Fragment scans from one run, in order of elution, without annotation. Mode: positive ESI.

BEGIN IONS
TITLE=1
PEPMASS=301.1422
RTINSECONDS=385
100.0805 4
105.0342 7
121.0157 9
123.1222 7
125.0621 7
125.0977 9
133.0994 8
175.0362 6
195.1047 6
240.1554 6
240.2386 6
245.0735 7
246.1510 7
247.1293 7
261.1770 5
265.2485 8
273.1801 5
280.1482 7
282.2674 7
285.2444 4
299.3503 6
301.1428 100
END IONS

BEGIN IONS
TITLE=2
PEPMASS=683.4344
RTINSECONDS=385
81.0693 5
135.1184 4
146.0922 5
178.1119 4
243.1135 5
251.1186 5
265.1675 5
277.2178 4
283.1441 4
284.3308 4
309.1709 4
318.1871 4
323.2660 4
331.1705 6
365.1169 5
369.1705 4
403.2278 4
442.2253 4
508.2893 5
554.9689 4
597.3333 5
637.3729 4
651.4174 4
662.7530 4
680.4363 5
681.4230 6
681.8040 4
683.4355 100
END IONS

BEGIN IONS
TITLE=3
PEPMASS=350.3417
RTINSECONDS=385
97.0986 11
109.1036 9
111.1248 9
123.1200 8
124.0271 8
142.9437 10
149.1340 8
176.1175 8
184.1733 8
185.2065 7
205.9312 12
207.0093 8
209.0473 9
209.1596 7
219.2694 7
251.1123 7
251.1533 8
263.0813 9
268.2650 9
289.7086 7
293.2253 10
303.2263 7
305.0588 7
305.2014 7
313.1871 7
322.3238 9
333.2102 9
350.3406 100
END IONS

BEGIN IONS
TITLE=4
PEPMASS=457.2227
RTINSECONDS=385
125.0932 15
163.1134 17
178.0880 14
188.1049 22
191.1469 16
195.1075 17
195.1575 22
197.1952 18
205.0895 17
219.1456 20
225.1104 20
229.9345 19
239.1571 14
241.0383 17
247.1762 18
263.1910 19
282.2473 15
299.1954 17
310.2216 18
343.2202 18
350.1906 14
381.3140 17
409.4017 19
424.2727 22
434.1806 15
437.3880 17
455.2934 15
457.2227 100
END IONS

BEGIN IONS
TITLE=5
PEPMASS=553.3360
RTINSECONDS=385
111.0179 22
125.1044 31
133.0994 23
135.1161 30
143.1175 35
211.0867 45
221.1142 34
225.0985 23
227.1245 23
236.1382 23
266.0822 25
301.1401 22
306.8098 26
384.1992 24
406.2468 24
416.2760 23
461.2677 22
465.2471 28
483.4950 22
489.2491 22
501.2247 22
509.2635 26
518.2084 23
519.0107 23
528.5162 26
539.5032 28
544.1497 22
551.3572 100
END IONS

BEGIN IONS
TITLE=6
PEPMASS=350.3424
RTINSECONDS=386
109.1003 5
111.1186 4
121.0990 5
124.1225 4
137.1316 4
142.1241 4
165.1635 4
179.1467 4
187.1482 4
191.1745 4
218.1334 4
236.2148 4
241.9910 4
245.0750 4
259.2381 4
267.0865 7
281.1753 6
289.3126 5
294.3136 4
311.0706 3
312.1843 5
315.2986 5
322.3082 3
326.1172 5
340.6994 5
348.1660 4
348.2522 5
350.3425 100
END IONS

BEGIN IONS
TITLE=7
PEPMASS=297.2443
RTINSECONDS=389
84.0895 57
95.0883 45
95.1086 48
97.1033 53
107.0840 91
111.1144 43
121.1016 57
123.1205 75
127.1136 45
137.1293 48
147.1213 63
149.1341 49
153.1270 49
169.1234 100
173.1331 39
181.1286 61
208.0903 34
227.0466 44
233.2936 35
239.2373 47
243.2092 43
262.1236 53
273.1342 39
277.1517 42
278.2329 40
279.2314 98
280.2303 42
297.2469 68
END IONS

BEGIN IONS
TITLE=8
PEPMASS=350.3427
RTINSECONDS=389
95.0834 12
109.1075 12
111.1172 12
113.0613 12
137.1340 11
161.1268 9
175.1074 10
177.1650 11
191.1938 11
193.1554 12
197.1478 10
207.0953 14
218.0922 13
220.1397 10
223.1173 12
233.1447 8
245.0750 8
253.1855 10
280.2516 7
285.1202 9
304.3017 9
320.3030 12
321.3095 9
328.1978 10
329.1648 8
333.3177 8
348.3422 8
350.3417 100
END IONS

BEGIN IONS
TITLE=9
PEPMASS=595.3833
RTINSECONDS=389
97.0398 5
109.1012 5
149.1025 5
193.0807 5
207.0982 5
235.0966 5
242.1923 5
265.1093 5
267.1678 5
281.2386 5
287.1670 4
319.2212 5
321.2868 4
337.1966 4
369.2510 4
383.1897 5
435.2846 5
441.3136 4
469.2387 5
493.3120 5
507.2715 5
509.2754 7
525.2821 5
537.3053 5
592.3429 5
592.4000 4
593.3647 9
595.3860 100
END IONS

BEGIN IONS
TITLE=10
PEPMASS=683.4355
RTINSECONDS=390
197.0891 13
204.1047 12
207.1440 15
225.1105 13
227.1306 12
253.1697 12
255.0605 14
275.2083 19
293.2118 15
299.0785 15
353.2513 15
355.2291 15
362.2175 12
366.0875 14
385.1776 16
437.2009 13
453.3180 16
463.2491 13
528.3243 15
614.0165 13
614.6873 14
637.3534 18
667.4270 13
674.8173 13
680.4218 25
681.4012 16
681.4383 51
683.4351 100
END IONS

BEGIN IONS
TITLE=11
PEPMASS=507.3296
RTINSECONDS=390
89.0599 4
165.0891 4
177.1073 7
178.0108 4
209.1709 4
210.1276 4
214.1189 4
225.1102 4
250.1164 4
261.1510 5
273.1601 4
275.1999 5
307.0396 4
317.2502 4
416.2066 4
428.6617 5
461.3527 4
465.2595 4
468.3210 4
474.8166 5
475.3241 5
475.7494 5
483.7921 4
487.3189 4
490.2792 5
505.3244 10
505.8105 4
507.3268 100
END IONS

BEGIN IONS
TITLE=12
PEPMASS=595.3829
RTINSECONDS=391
84.9126 13
135.0072 13
209.1219 12
215.0868 12
238.1853 12
265.0894 12
278.2191 12
279.2425 12
281.2448 12
291.2041 12
294.1322 12
325.2475 12
391.1896 12
394.7640 15
435.2134 14
462.1438 12
505.7971 19
553.3051 15
563.3690 14
563.8574 12
572.6557 16
574.4097 15
575.3784 12
579.4433 12
584.1958 23
592.3632 17
593.3690 18
595.3783 100
END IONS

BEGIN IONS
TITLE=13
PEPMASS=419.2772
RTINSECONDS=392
81.0351 7
133.0992 7
149.0998 7
158.9587 7
175.0781 7
202.9657 8
233.0712 8
255.1617 9
263.1681 6
277.1379 7
283.2609 6
283.2843 7
284.2633 7
298.2215 6
335.1820 6
340.2323 8
340.3204 6
370.1993 6
377.1510 6
381.1969 6
386.2180 7
387.2534 9
395.1633 7
395.8718 7
404.8354 7
405.3040 7
417.2897 8
419.2780 100
END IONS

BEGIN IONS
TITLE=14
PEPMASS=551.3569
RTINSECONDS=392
97.1024 11
129.0708 11
133.0992 11
184.1136 11
197.1390 12
225.0772 10
245.1494 11
257.2195 11
262.0361 11
277.2174 12
291.0614 11
315.2857 13
339.2544 11
373.2305 10
395.7371 13
403.7309 11
414.2476 11
441.7184 14
449.7309 10
461.2456 12
500.3510 11
519.8218 14
527.7836 13
531.3422 12
548.3491 16
549.3434 25
549.7947 10
551.3545 100
END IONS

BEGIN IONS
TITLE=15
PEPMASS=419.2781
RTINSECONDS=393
105.0688 7
121.0989 7
175.0783 6
188.1021 7
227.0554 6
239.1447 8
250.0851 8
271.1902 5
277.0952 6
299.1230 6
318.1621 8
319.2280 4
323.0763 4
329.1789 6
333.2101 5
335.3278 5
338.3375 4
353.2041 6
353.2548 6
356.2197 5
358.2397 5
363.2330 7
385.6907 6
388.7375 6
402.1534 6
417.2022 6
417.2925 5
419.2748 100
END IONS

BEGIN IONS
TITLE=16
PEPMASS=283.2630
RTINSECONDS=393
85.0998 56
95.0856 80
97.0633 57
113.1268 45
121.1164 53
122.1062 69
127.1494 77
135.1183 64
139.0727 55
149.1288 53
164.1572 58
165.1276 61
167.1438 60
167.1721 44
171.1375 48
177.1701 43
185.1495 44
191.1735 52
199.1647 45
199.2002 76
213.1852 46
225.1223 54
241.2112 42
242.2757 45
243.1314 53
247.2481 64
249.2141 65
265.2601 100
END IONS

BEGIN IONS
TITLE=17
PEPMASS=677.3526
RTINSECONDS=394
89.0779 4
140.1097 4
156.0342 3
159.1070 3
219.1809 4
221.1298 3
265.0994 8
341.2283 4
344.2310 3
378.2731 4
385.1737 5
404.9159 4
441.3484 3
463.2358 4
463.2779 4
474.3573 3
491.3112 5
557.3992 10
558.4072 5
559.4080 4
619.3635 4
630.4178 4
631.7177 3
633.0089 4
661.4930 4
675.3848 5
675.4496 4
677.3536 100
END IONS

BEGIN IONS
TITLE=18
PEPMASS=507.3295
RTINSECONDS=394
110.1075 10
187.0881 8
189.1298 8
191.1496 8
193.1552 9
232.1336 11
239.2371 8
243.1656 8
245.1340 9
279.7019 10
301.0744 10
310.2810 8
315.2119 9
331.2113 9
367.2342 9
417.2510 10
421.2159 10
427.7395 8
432.3619 9
471.2977 9
475.3288 10
485.9705 9
486.9362 12
492.3087 9
505.3104 9
505.3486 16
505.3921 8
507.3294 100
END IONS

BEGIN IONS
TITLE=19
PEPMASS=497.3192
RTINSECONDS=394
89.0610 9
91.0554 7
110.0720 7
133.0834 7
135.1183 8
151.1091 7
199.0945 7
209.1134 7
214.1656 8
221.1239 9
226.9565 7
229.1444 7
319.2244 7
325.6857 8
333.2537 7
351.2863 7
363.2406 8
377.2597 7
381.2750 8
431.7703 8
452.3477 7
464.5346 8
469.2822 7
479.3116 9
495.2541 13
495.2945 12
495.3914 7
497.3220 100
END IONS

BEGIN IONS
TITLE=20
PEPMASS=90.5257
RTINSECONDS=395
87.9021 66
88.0260 100
END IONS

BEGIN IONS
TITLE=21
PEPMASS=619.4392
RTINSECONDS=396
169.1023 3
223.1289 3
231.1430 3
247.0477 3
249.1511 3
290.1489 3
307.2733 4
315.2541 3
317.1404 3
321.9930 3
347.0873 3
366.2278 3
382.2041 3
383.1930 3
407.2176 3
431.2459 3
431.3028 3
434.3253 3
439.3755 3
545.9797 3
549.3797 3
573.1273 3
585.8950 3
598.3186 3
603.3754 3
617.3636 4
617.4196 3
619.4370 100
END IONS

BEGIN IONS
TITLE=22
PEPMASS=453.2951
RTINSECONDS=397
142.9388 9
146.0945 9
161.0230 9
193.1496 9
218.0948 10
227.1812 9
235.1298 9
246.2381 8
261.1574 8
284.1862 12
304.1450 9
309.1915 9
313.9762 12
315.1587 7
329.1354 8
367.2912 11
381.7024 8
383.1813 9
385.1629 11
385.1990 8
386.1674 7
387.2162 10
407.2618 10
435.2258 7
446.2265 11
451.3058 27
451.7931 11
453.2943 100
END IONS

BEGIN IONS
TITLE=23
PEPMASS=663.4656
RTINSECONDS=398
102.0753 4
121.0967 3
161.1292 3
163.1159 3
174.1315 3
184.0813 3
209.0414 3
257.1017 4
286.0885 3
287.2139 3
307.2630 3
345.2139 3
357.1744 3
361.1535 3
367.2859 4
389.2123 4
403.2835 3
449.2166 3
474.2055 3
505.2783 3
552.9918 3
620.4633 3
629.8973 3
630.3976 4
637.2720 3
661.3997 5
661.4479 6
663.4626 100
END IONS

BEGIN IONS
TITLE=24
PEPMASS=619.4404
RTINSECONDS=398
97.0966 4
172.0708 4
179.0746 4
179.1385 4
193.0833 4
217.1232 3
249.0664 3
268.9792 4
319.2208 4
320.2279 4
323.2264 3
351.6891 6
371.1039 5
395.2942 4
415.1964 4
460.3104 4
487.1732 4
551.1120 4
558.3258 4
563.2555 4
586.4687 4
596.0164 4
597.7133 5
603.3580 4
604.3342 4
617.3688 4
617.4232 10
619.4408 100
END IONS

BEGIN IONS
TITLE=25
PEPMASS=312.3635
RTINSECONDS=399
99.0656 7
111.1163 5
114.0919 10
135.0489 6
143.0793 6
149.0683 6
182.1262 6
185.0790 5
226.0937 3
242.8583 4
253.1377 9
272.2629 5
273.1765 6
294.2073 6
310.3124 4
310.3482 10
312.3633 100
END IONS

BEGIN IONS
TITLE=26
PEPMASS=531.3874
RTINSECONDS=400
143.1175 3
150.1347 3
165.0586 4
175.1126 3
215.1396 3
217.1527 3
223.1113 3
266.2381 3
270.0609 3
273.1440 3
276.1685 3
365.2615 3
431.2802 4
440.0601 3
464.0288 3
465.1656 3
495.3473 3
497.3293 3
511.3721 4
516.7914 4
523.3270 4
527.3091 3
528.4725 3
529.3022 3
529.3623 3
529.6608 3
529.8440 3
531.3857 100
END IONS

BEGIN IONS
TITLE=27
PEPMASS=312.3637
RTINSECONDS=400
113.1290 8
117.9571 11
139.1150 6
141.1647 11
146.9788 8
147.0102 7
161.0965 10
161.1167 8
161.1723 3
179.0720 3
227.0691 12
243.1626 10
249.0666 8
254.1427 7
255.1193 7
259.0906 6
271.0626 6
275.2003 7
288.1120 8
293.2492 6
294.6823 3
304.6697 7
310.3433 15
312.3641 100
END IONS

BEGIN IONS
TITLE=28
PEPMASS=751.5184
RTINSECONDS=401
139.0775 3
158.9615 3
184.0734 4
267.1124 3
273.2722 3
322.1613 3
337.0978 4
349.2044 3
408.2509 3
444.2827 4
452.2676 3
469.3083 3
469.3644 3
493.4135 3
549.3618 3
553.1232 3
565.3882 3
634.3168 4
648.4494 3
665.4149 3
704.8821 4
706.1033 3
715.3937 3
718.9913 4
749.3942 3
749.4412 4
749.5009 4
751.5166 100
END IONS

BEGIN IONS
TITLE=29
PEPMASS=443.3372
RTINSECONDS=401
89.0592 5
116.0712 4
156.0691 5
157.1550 4
175.1100 5
197.1170 5
201.1583 4
209.1481 5
210.1220 7
245.0656 5
278.2062 4
287.0759 4
295.1813 4
297.1061 4
299.2437 5
309.2791 11
309.3179 4
310.2760 7
321.2083 4
351.1840 4
365.2767 4
391.3574 4
409.2609 6
409.7668 6
423.2322 5
425.0069 4
427.3611 7
443.3361 100
END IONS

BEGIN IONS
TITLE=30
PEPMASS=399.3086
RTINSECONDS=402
107.0839 5
120.9567 7
127.0756 4
171.0987 5
172.1050 5
185.1389 7
227.1757 5
237.2223 5
244.2160 5
253.9780 6
256.2349 5
281.1653 5
283.2650 5
299.1544 5
302.2085 6
308.0244 5
315.8204 6
322.2366 5
340.3506 5
354.0974 5
356.1751 6
359.2542 6
363.2487 5
365.2199 5
383.2172 5
392.3249 5
397.2826 9
399.3095 100
END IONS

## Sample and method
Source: Homo sapiens
Acquired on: maXis
Material: phone surface swab
Time: 4 months after first collection (Time2)
Extract: ethanol-water (1:1)
Method: maXis Impact, ESI positive
Project: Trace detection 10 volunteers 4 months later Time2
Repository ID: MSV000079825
